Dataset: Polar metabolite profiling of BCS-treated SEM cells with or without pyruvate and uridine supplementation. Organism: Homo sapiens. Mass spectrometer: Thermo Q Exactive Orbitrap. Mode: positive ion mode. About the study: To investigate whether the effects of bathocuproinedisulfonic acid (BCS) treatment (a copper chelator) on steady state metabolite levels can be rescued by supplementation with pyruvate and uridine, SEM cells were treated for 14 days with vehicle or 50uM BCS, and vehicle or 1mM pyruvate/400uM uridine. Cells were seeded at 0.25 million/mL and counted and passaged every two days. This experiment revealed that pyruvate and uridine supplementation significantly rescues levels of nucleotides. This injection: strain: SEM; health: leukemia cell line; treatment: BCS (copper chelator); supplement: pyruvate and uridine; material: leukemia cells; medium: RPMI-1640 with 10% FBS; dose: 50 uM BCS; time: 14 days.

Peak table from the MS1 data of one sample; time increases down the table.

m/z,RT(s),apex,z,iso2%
685.195,610,4.3e4,-,-
359.107,610,4.0e4,-,-
191.066,611,5.0e5,1,-
168.065,611,2.7e5,-,-
625.109,611,2.1e5,1,-
186.062,611,1.8e5,-,-
646.039,611,1.0e5,-,-
260.052,611,8.9e4,-,-
112.039,611,8.4e4,-,-
276.070,611,7.7e4,-,-
301.065,611,7.6e4,-,-
426.988,611,6.9e4,-,-
791.146,611,6.4e4,-,-
112.050,611,5.1e4,-,-
128.034,611,5.1e4,-,-
193.133,611,4.2e4,-,-
164.143,611,4.0e4,-,-
277.102,613,4.9e5,-,-
84.044,613,4.3e5,-,-
144.065,613,4.0e5,-,-
319.075,613,3.6e5,-,-
405.007,613,3.4e5,-,-
132.065,613,3.3e5,-,-
249.107,613,3.2e5,-,-
303.081,613,3.1e5,-,-
154.074,613,2.9e5,-,-
295.112,613,2.9e5,-,-
322.075,613,2.7e5,-,-
258.109,613,2.5e5,-,-
422.034,613,2.4e5,-,-
652.048,613,2.0e5,1,-
257.076,613,2.0e5,-,-
296.096,613,1.9e5,-,-
247.092,613,1.9e5,-,-
164.103,613,1.9e5,-,-
428.081,613,1.8e5,-,-
260.076,613,1.6e5,-,-
324.091,613,1.5e5,-,-
213.087,613,1.3e5,-,-
259.092,613,1.2e5,-,-
365.080,613,1.2e5,-,-
126.055,613,1.2e5,-,-
446.092,613,1.1e5,-,-
233.076,613,9.2e4,-,-
239.065,613,8.9e4,-,-
339.101,613,8.1e4,-,-
304.065,613,8.0e4,-,-
206.066,613,7.6e4,-,-
274.103,613,7.4e4,-,-
294.081,613,7.1e4,-,-
185.091,613,6.9e4,-,-
96.044,613,6.4e4,-,-
131.034,613,6.1e4,-,-
129.066,613,6.0e4,-,-
215.102,613,6.0e4,-,-
680.472,613,5.6e4,-,-
912.158,613,5.6e4,-,-
155.045,613,5.2e4,-,-
141.066,613,5.1e4,-,-
158.117,613,4.9e4,-,-
708.505,613,4.7e4,-,-
325.075,613,4.4e4,-,-
341.026,613,4.2e4,-,-
201.112,613,4.2e4,-,-
179.063,613,4.1e4,-,-
156.138,613,4.1e4,-,-
202.107,613,3.9e4,-,-
300.200,613,3.8e4,-,-
230.065,614,2.7e5,-,-
631.069,614,1.8e5,1,-
615.148,614,1.3e5,-,-
255.064,614,1.2e5,-,-
360.112,614,1.2e5,-,-
324.057,614,1.1e5,-,-
305.144,614,5.2e4,-,-
457.302,614,4.3e4,-,-
664.453,614,4.0e4,-,-
82.013,614,3.8e4,-,-
274.273,614,3.8e4,-,-
322.015,616,8.3e4,-,-
436.339,616,7.0e4,-,-
208.044,616,6.0e4,-,-
167.154,616,5.4e4,-,-
350.070,617,3.0e5,1,-
173.055,617,1.1e5,-,-
381.041,617,4.5e4,-,-
156.987,617,4.0e4,-,-
365.066,619,2.2e5,-,-
241.030,619,9.2e4,-,-
307.076,619,5.5e4,-,-
351.041,619,4.3e4,-,-
202.144,619,4.1e4,-,-
236.997,619,4.1e4,-,-
757.079,620,1.2e5,-,-
414.074,620,4.8e4,-,-
249.045,622,5.0e5,-,-
231.010,622,3.8e5,-,-
248.123,622,1.0e5,-,-
235.092,622,1.0e5,-,-
248.076,622,1.0e5,-,-
174.997,622,5.3e4,-,-
271.027,622,4.1e4,-,-
195.137,622,4.1e4,-,-
252.992,623,7.7e4,-,-
187.071,623,7.5e4,-,-
270.058,623,7.1e4,-,-
190.992,623,6.5e4,-,-
597.998,623,6.1e4,-,-
347.165,623,5.5e4,-,-
262.150,623,5.2e4,-,-
274.974,623,4.3e4,-,-
213.048,623,4.2e4,-,-
365.103,623,3.8e4,-,-
209.003,625,1.4e5,-,-
204.134,625,4.4e4,-,-
137.045,625,4.2e4,-,-
363.051,625,4.0e4,-,-
197.117,625,3.8e4,-,-
318.078,625,3.7e4,-,-
88.112,626,3.4e5,-,-
154.074,626,4.6e4,-,-
232.140,628,1.3e5,-,-
332.059,628,1.1e5,-,-
349.052,628,4.5e4,-,-
268.102,628,4.3e4,-,-
164.008,629,1.1e5,-,-
221.003,629,4.9e4,-,-
146.165,631,5.0e5,1,-
142.026,631,3.5e5,-,-
129.138,631,1.4e5,-,-
243.964,631,3.9e4,-,-
390.062,632,1.9e5,1,-
221.076,632,1.8e5,-,-
89.107,632,7.6e4,-,-
110.071,634,6.7e4,-,-
220.003,634,4.9e4,-,-
262.102,635,1.1e5,-,-
368.080,635,9.7e4,-,-
265.111,635,3.9e4,-,-
335.072,637,2.0e5,-,-
214.032,637,1.8e5,-,-
245.112,637,1.1e5,-,-
319.159,637,8.8e4,-,-
233.026,637,8.8e4,-,-
357.054,637,6.2e4,-,-
243.026,637,5.4e4,-,-
164.091,637,4.4e4,-,-
402.031,637,3.9e4,-,-
232.042,639,4.6e5,1,-
234.076,639,3.5e5,-,-
281.029,639,2.8e5,-,-
290.145,639,2.4e5,-,-
248.087,639,2.0e5,-,-
230.026,639,1.9e5,-,-
270.147,639,1.4e5,-,-
475.093,639,1.2e5,-,-
184.064,639,9.5e4,-,-
250.050,639,7.2e4,-,-
301.015,639,7.0e4,-,-
246.000,639,6.9e4,-,-
285.093,639,6.8e4,-,-
157.080,639,6.6e4,-,-
387.069,639,6.6e4,-,-
280.065,639,6.1e4,-,-
386.144,639,6.0e4,-,-
307.025,639,6.0e4,-,-
219.026,639,5.4e4,-,-
297.002,639,5.4e4,-,-
283.018,639,5.0e4,-,-
385.001,639,4.4e4,-,-
225.070,639,4.4e4,-,-
308.089,639,3.9e4,-,-
383.114,640,1.4e5,-,-
391.099,640,1.2e5,-,-
261.120,640,1.0e5,-,-
338.075,640,7.2e4,-,-
184.066,640,7.2e4,-,-
184.081,640,7.1e4,-,-
337.060,640,6.1e4,-,-
354.037,640,6.0e4,-,-
386.990,640,5.5e4,-,-
365.008,640,4.8e4,-,-
260.043,640,4.7e4,-,-
342.101,640,4.2e4,-,-
398.991,642,5.2e4,-,-
294.081,642,4.4e4,-,-
299.036,643,2.5e5,-,-
184.048,643,2.4e5,-,-
369.051,643,1.5e5,-,-
347.070,643,1.2e5,-,-
347.057,643,8.3e4,-,-
304.160,643,7.9e4,-,-
315.010,643,7.3e4,-,-
364.097,643,5.9e4,-,-
289.052,643,4.9e4,-,-
329.060,643,4.6e4,-,-
273.071,645,1.2e5,-,-
277.054,645,9.8e4,-,-
262.139,645,6.9e4,-,-
178.992,645,4.2e4,-,-
